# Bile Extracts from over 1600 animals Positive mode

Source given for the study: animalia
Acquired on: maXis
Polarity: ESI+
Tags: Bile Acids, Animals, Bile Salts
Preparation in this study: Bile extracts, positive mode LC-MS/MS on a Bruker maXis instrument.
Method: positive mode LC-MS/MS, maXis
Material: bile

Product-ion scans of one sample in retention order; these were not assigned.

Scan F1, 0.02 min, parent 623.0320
strong (>30%): 477.988 540.005 558.019 623.031
medium (5-30%): 287.948 289.944 291.938 331.955 351.956 353.954 393.972 413.975 415.970 455.988 457.986 475.992 478.983 541.008

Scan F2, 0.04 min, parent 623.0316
strong (>30%): 477.989 540.005 558.017 623.031
medium (5-30%): 125.990 289.942 331.956 351.959 353.953 393.967 413.975 415.970 455.988 457.981 475.993 478.984 539.903 541.012

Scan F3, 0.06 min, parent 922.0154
strong (>30%): 922.014
weak (<5%): 301.142 789.981

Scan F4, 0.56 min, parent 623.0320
strong (>30%): 477.989 540.005 558.017 623.034
medium (5-30%): 125.990 269.935 289.945 291.936 331.953 351.961 393.971 413.977 415.971 455.989 475.994 478.993 541.005 559.021

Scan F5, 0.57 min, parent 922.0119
strong (>30%): 922.018
weak (<5%): 104.103 565.960

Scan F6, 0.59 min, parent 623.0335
strong (>30%): 477.988 540.006 558.019 623.032
medium (5-30%): 125.990 269.939 289.944 331.951 351.958 353.958 393.971 413.975 415.974 455.987 457.987 475.993 541.012 559.018

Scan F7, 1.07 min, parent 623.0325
strong (>30%): 477.988 540.005 558.016 623.030
medium (5-30%): 269.934 289.942 331.953 351.959 353.956 373.966 393.967 395.966 413.977 415.970 455.986 457.983 475.994 541.009

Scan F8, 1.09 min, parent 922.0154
strong (>30%): 922.017
weak (<5%): 527.999 566.932 789.899 789.982

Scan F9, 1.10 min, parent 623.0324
strong (>30%): 477.988 540.007 558.017 623.033
medium (5-30%): 289.943 290.929 291.937 331.955 351.961 353.956 393.968 413.976 415.972 455.988 457.985 475.995 478.991 541.007

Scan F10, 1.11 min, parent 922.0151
strong (>30%): 922.014
weak (<5%): 301.131 646.837 790.004 790.045

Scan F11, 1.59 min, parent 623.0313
strong (>30%): 477.989 540.008 558.017 623.033
medium (5-30%): 269.938 289.945 331.953 351.959 393.973 395.965 413.976 415.970 455.987 457.983 475.992 541.009
weak (<5%): 290.927 478.986

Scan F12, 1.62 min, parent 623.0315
strong (>30%): 477.987 540.005 558.017 623.033
medium (5-30%): 289.944 291.939 331.952 333.945 351.952 373.968 393.969 413.976 415.974 455.987 457.986 475.993 478.979 541.009

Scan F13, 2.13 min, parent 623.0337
strong (>30%): 477.989 540.008 558.017 623.032
medium (5-30%): 125.991 289.939 291.941 331.954 351.959 353.956 393.969 413.978 415.970 455.989 457.980 475.993 541.008 559.023

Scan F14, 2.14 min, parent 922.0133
strong (>30%): 922.011
weak (<5%): 481.917 565.983 790.009

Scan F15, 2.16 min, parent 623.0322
strong (>30%): 477.988 540.006 558.018 623.032
medium (5-30%): 289.942 291.940 331.954 333.952 351.960 393.968 413.974 415.973 455.984 457.986 475.991 478.981 541.013
weak (<5%): 353.952

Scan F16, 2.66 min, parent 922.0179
strong (>30%): 301.068 922.010
medium (5-30%): 302.073 303.069
weak (<5%): 226.022 279.087 280.087 300.964 319.082 323.053 519.992 593.067 677.947 789.982 879.248

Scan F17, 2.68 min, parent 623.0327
strong (>30%): 477.989 540.005 623.035
medium (5-30%): 289.943 290.932 331.952 333.951 351.961 353.955 393.970 413.978 415.972 455.988 457.978 475.994 541.015 558.017
weak (<5%): 309.950

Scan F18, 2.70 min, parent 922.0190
strong (>30%): 301.074 922.013
medium (5-30%): 302.075 303.069
weak (<5%): 226.036 279.082 319.077 334.860 507.550 553.951 560.636 576.626 622.030 684.879 789.991

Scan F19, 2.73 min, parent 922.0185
strong (>30%): 922.015
medium (5-30%): 301.070 790.004
weak (<5%): 158.946 302.058 349.053 525.995 528.846 535.090 566.963

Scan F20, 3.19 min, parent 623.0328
strong (>30%): 477.989 540.006 558.017 623.032
medium (5-30%): 287.946 289.944 331.952 351.957 353.953 393.971 413.977 415.972 455.986 457.982 475.993 478.984 541.006
weak (<5%): 290.926

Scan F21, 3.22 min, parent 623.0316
strong (>30%): 477.990 540.007 558.019 623.033
medium (5-30%): 289.944 290.926 331.953 351.957 353.952 373.955 393.970 413.980 415.968 455.985 457.982 475.993 478.989 541.009

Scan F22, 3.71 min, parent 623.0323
strong (>30%): 477.988 540.005 558.016 623.033
medium (5-30%): 269.936 287.947 289.942 329.957 331.955 351.958 393.969 413.978 415.969 455.985 457.984 475.993 541.010 559.021

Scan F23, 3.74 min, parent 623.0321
strong (>30%): 477.989 540.004 558.017 623.031
medium (5-30%): 289.941 331.952 351.961 393.966 413.974 415.970 455.988 457.982 475.993 478.990 541.004 559.016
weak (<5%): 269.935 395.962

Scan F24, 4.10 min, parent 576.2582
strong (>30%): 576.256
medium (5-30%): 574.257
weak (<5%): 145.098 149.138 281.206 325.254 326.256 414.132 502.232 522.229 538.155 538.208 540.222 554.227 570.214 570.257 571.234 573.230

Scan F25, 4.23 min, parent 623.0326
strong (>30%): 477.989 540.005 558.020 623.032
medium (5-30%): 125.989 287.944 289.942 329.957 331.954 351.953 393.969 413.976 415.970 455.987 457.982 475.992 478.982 541.005

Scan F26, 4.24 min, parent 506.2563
strong (>30%): 148.004 472.247
medium (5-30%): 201.161 283.240 325.248 450.264 451.272 473.251 488.215 489.213 490.238
weak (<5%): 126.021 149.129 175.148 284.245 307.241 308.245 491.266

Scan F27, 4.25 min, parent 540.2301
strong (>30%): 148.003 502.257 503.265
medium (5-30%): 149.998 199.150 359.243 395.253 413.260 484.251 485.250 486.247 504.269 520.200 520.271 521.231 521.280 538.246 538.282

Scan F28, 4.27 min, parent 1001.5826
strong (>30%): 450.265 480.276
medium (5-30%): 451.272 462.263 468.278 481.279 482.276 498.291
weak (<5%): 201.162 309.254 325.247 337.253 452.264 463.276 469.282 483.264 499.296 516.296

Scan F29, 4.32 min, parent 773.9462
strong (>30%): 480.276
medium (5-30%): 462.266 481.279 482.277 498.288 516.297
weak (<5%): 201.162 224.059 309.259 337.251 463.268 483.279 499.290 517.301

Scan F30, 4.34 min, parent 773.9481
strong (>30%): 480.276 481.280
medium (5-30%): 462.267 482.279 498.286
weak (<5%): 201.163 224.059 255.210 309.255 337.250 463.266 483.278 499.288 516.299 517.299

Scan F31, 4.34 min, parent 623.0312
strong (>30%): 477.988 540.006 558.018 623.032
medium (5-30%): 287.947 289.942 331.954 351.958 393.970 413.975 415.972 455.986 457.983 475.996 541.009
weak (<5%): 291.938 373.965 559.017

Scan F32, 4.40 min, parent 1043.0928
strong (>30%): 480.276 481.277 498.288 516.299 538.283 539.283
medium (5-30%): 462.265 482.273 498.199 499.289 500.294 517.309 518.291 520.268 540.280
weak (<5%): 463.268 541.286 1036.590

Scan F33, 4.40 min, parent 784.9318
strong (>30%): 480.275 481.281 520.272 538.283
medium (5-30%): 161.133 224.062 462.262 482.277 498.281 502.260 521.279 539.284 540.278
weak (<5%): 215.188 480.118 481.172 503.245 560.244

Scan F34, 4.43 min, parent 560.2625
strong (>30%): 560.263
medium (5-30%): 558.244
weak (<5%): 106.062 126.018 135.118 152.969 164.071 169.990 175.141 184.066 255.202 327.262 436.295 524.243 540.203 554.258 555.272 558.216

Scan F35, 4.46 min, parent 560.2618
strong (>30%): 560.263
medium (5-30%): 169.987 558.247
weak (<5%): 102.034 149.116 161.101 197.982 199.991 201.161 353.221 532.212 539.225 542.015 542.239 554.237 555.264 557.164 557.246

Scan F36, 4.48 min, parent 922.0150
strong (>30%): 922.023
medium (5-30%): 540.273 560.258
weak (<5%): 261.052

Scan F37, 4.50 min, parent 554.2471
strong (>30%): 184.071 554.245
medium (5-30%): 104.106 185.077 199.986 518.233 536.214 536.242 537.238
weak (<5%): 124.995 184.025 218.000 458.329 519.238 520.207 534.302 535.316 552.326

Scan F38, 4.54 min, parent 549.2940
strong (>30%): 184.072 379.299 397.308 415.317
medium (5-30%): 104.106 128.115 159.113 173.130 253.185 307.251 361.288 380.301 381.317 398.293 398.315 399.316 416.324 417.333

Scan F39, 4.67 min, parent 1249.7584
strong (>30%): 464.281 465.284 482.291 500.304 999.605 1000.610
medium (5-30%): 466.284 483.294 484.290 501.303 502.302 1001.600 1002.608
weak (<5%): 482.176 981.601 982.598 999.392 1000.429

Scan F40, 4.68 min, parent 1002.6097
strong (>30%): 464.281 465.284
medium (5-30%): 466.283 482.292
weak (<5%): 201.164 208.062 339.267 467.283 483.295 484.292 500.301

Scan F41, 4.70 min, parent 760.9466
strong (>30%): 464.282 486.265 522.284
medium (5-30%): 465.285 466.287 482.290 487.266 504.273 505.274 523.285 524.281
weak (<5%): 148.006 339.269 483.298 486.195 488.264 500.314 506.277

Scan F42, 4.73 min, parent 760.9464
strong (>30%): 464.281 465.283 522.278
medium (5-30%): 466.289 482.289 486.263 487.254 504.279 505.274 523.292 524.279
weak (<5%): 148.002 208.061 339.266 464.182 465.215 480.284 505.232

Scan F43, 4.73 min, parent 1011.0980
strong (>30%): 464.277 482.292 522.288 523.287
medium (5-30%): 465.284 466.281 478.266 480.274 483.302 500.306 501.288 504.278 505.280 523.232 524.295 999.607 1000.606
weak (<5%): 484.302

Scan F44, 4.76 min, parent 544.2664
strong (>30%): 544.266
weak (<5%): 109.099 112.991 149.129 174.009 174.095 242.010 508.241 510.210 518.215 520.237 523.242 526.265 527.258 541.247 542.208 542.243

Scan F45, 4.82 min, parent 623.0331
strong (>30%): 477.989 540.005 558.017 623.032
medium (5-30%): 287.948 289.941 331.953 333.948 351.956 353.954 393.968 413.981 415.971 455.985 457.982 475.993 478.984 541.014

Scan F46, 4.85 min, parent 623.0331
strong (>30%): 477.988 540.007 558.019 623.033
medium (5-30%): 287.945 289.947 331.950 351.950 393.970 395.963 413.977 415.970 455.986 475.992 541.010
weak (<5%): 291.938 309.950 478.988

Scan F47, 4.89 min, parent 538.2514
strong (>30%): 184.073
medium (5-30%): 104.107 125.000 185.074 518.325 538.248
weak (<5%): 148.005 163.016 186.078 258.105 335.262 500.304 502.253 503.243 519.326 520.210 520.243 521.250

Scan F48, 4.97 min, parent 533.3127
strong (>30%): 184.072 363.303 381.313 382.315
medium (5-30%): 104.105 159.118 199.147 211.145 213.162 251.176 253.194 255.209 279.210 281.216 298.235 307.233 364.308 399.323

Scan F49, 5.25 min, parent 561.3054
strong (>30%): 184.073
medium (5-30%): 104.104 142.937 185.074 199.018
weak (<5%): 135.124 175.144 181.014 201.166 215.177 243.213 254.192 265.194 339.158 367.342 414.173 542.324 543.328

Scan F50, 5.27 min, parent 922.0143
strong (>30%): 922.010
medium (5-30%): 367.262 413.164 424.182 644.005 790.003

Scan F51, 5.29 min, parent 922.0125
strong (>30%): 922.014
medium (5-30%): 544.274 789.969
weak (<5%): 135.015 172.001 545.953 647.206

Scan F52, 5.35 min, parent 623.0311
strong (>30%): 477.989 540.005 558.019 623.032
medium (5-30%): 287.945 289.945 331.951 351.959 353.956 393.968 395.959 413.979 415.971 455.986 457.991 475.995 478.976 541.011

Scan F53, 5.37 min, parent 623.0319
strong (>30%): 477.990 540.007 558.019 623.030
medium (5-30%): 125.989 289.939 290.927 331.951 333.953 351.958 393.968 413.976 415.971 455.985 457.975 475.991 541.010 559.022

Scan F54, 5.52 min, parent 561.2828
strong (>30%): 142.937
medium (5-30%): 441.338 505.226 561.283
weak (<5%): 104.104 144.940 146.978 150.047 175.146 184.068 191.978 281.231 359.258 365.321 441.261 442.323 522.264 528.335

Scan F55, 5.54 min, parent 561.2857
strong (>30%): 142.938
medium (5-30%): 104.105 142.912 441.333 505.236 506.249 561.285
weak (<5%): 146.980 148.007 184.063 286.026 325.227 365.317 442.332 459.345 505.160

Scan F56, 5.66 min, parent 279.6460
strong (>30%): 184.074 240.098
medium (5-30%): 112.991 125.000 149.019 165.008 167.022 181.025 185.064 190.961 198.968 210.086 216.978 224.110 228.973 240.036 254.992 258.028

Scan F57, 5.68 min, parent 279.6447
strong (>30%): 181.027 184.069 240.101
medium (5-30%): 104.099 112.989 124.998 149.007 155.083 167.021 182.028 190.964 198.965 216.977 228.981 233.120 241.099 246.953 258.041

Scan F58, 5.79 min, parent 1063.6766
strong (>30%): 104.106 184.072 507.247 518.320 520.337 544.340 545.342 566.320
medium (5-30%): 185.076 459.249 496.337 519.323 521.344 542.318 567.325 568.338 1061.641 1063.687

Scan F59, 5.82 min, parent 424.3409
strong (>30%): 424.345
medium (5-30%): 95.087 109.104 123.120 129.062 144.095 147.122 161.131 163.148 184.075 193.168 204.924 245.148 253.142 259.210 297.188 321.144 365.269

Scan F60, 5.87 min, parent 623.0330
strong (>30%): 477.984 540.006 558.014 623.032
medium (5-30%): 289.945 290.927 331.949 351.961 373.961 393.967 413.975 415.972 455.990 457.985 475.995 478.969 541.008
weak (<5%): 353.953

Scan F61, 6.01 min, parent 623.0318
strong (>30%): 477.989 540.007 558.017 623.031
medium (5-30%): 289.938 331.955 351.961 393.969 395.969 413.974 415.973 455.979 457.978 475.995 478.970 541.009
weak (<5%): 287.945 559.022

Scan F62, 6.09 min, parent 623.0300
strong (>30%): 477.987 540.003 558.017 623.035
medium (5-30%): 184.073 269.936 289.945 291.937 331.944 333.947 351.952 393.968 413.973 415.976 455.987 457.985 475.993 541.014

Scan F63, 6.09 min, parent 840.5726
strong (>30%): 104.107 485.264 544.338 545.344
medium (5-30%): 142.943 146.983 184.070 389.272 486.265 487.267 518.317 545.312 546.299
weak (<5%): 164.928 339.276 459.252 544.210 580.266

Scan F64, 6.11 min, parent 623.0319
strong (>30%): 477.990 540.006 558.019 623.027
medium (5-30%): 184.070 267.939 289.947 291.938 331.952 351.955 373.966 393.969 413.977 415.973 455.990 457.979 475.991 541.011

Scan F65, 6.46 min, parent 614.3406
strong (>30%): 104.106 146.980 487.276 488.279 546.344
medium (5-30%): 105.120 133.087 163.038 177.100 184.074 240.102 287.027 319.228 323.098 341.207 341.293 465.233 547.355

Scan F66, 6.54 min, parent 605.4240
strong (>30%): 605.427
medium (5-30%): 487.245 487.273
weak (<5%): 105.109 194.976 252.172 294.905 332.067 341.307 461.197 489.295 546.323 547.348

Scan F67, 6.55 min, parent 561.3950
strong (>30%): 561.398
weak (<5%): 128.114 142.940 146.978 164.151 188.959 220.065 393.204 468.215 501.308 559.348

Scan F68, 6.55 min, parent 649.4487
strong (>30%): 649.451
medium (5-30%): 104.109 117.074 126.055 184.073 185.066 255.208 323.205 364.213 473.295 512.315 622.011

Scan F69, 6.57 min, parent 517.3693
strong (>30%): 517.367
medium (5-30%): 184.071 459.238
weak (<5%): 104.102 110.062 123.090 175.122 246.986 313.266 460.237

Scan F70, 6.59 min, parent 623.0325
strong (>30%): 393.968 477.990 540.007 623.031
medium (5-30%): 125.986 239.015 287.951 289.943 292.919 331.955 351.958 413.974 415.969 455.987 457.989 475.991 541.013 558.013

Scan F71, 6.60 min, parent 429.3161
strong (>30%): 429.318
weak (<5%): 104.083 214.014 393.231

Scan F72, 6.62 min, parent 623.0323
strong (>30%): 475.993 477.988 540.006 558.017 623.031
medium (5-30%): 287.948 289.941 291.938 331.956 351.958 393.973 413.979 415.971 455.991 457.979 541.013 557.962 559.024

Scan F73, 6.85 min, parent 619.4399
strong (>30%): 540.004 619.436
medium (5-30%): 289.944 331.952 333.236 393.970 413.983 415.972 455.989 475.987 477.992 558.009
weak (<5%): 333.953 351.958 414.953 457.987 541.015 559.021

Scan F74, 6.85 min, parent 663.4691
strong (>30%): 663.464
medium (5-30%): 184.077 333.238
weak (<5%): 120.009 262.913 290.052 311.267 334.226 335.244 337.107
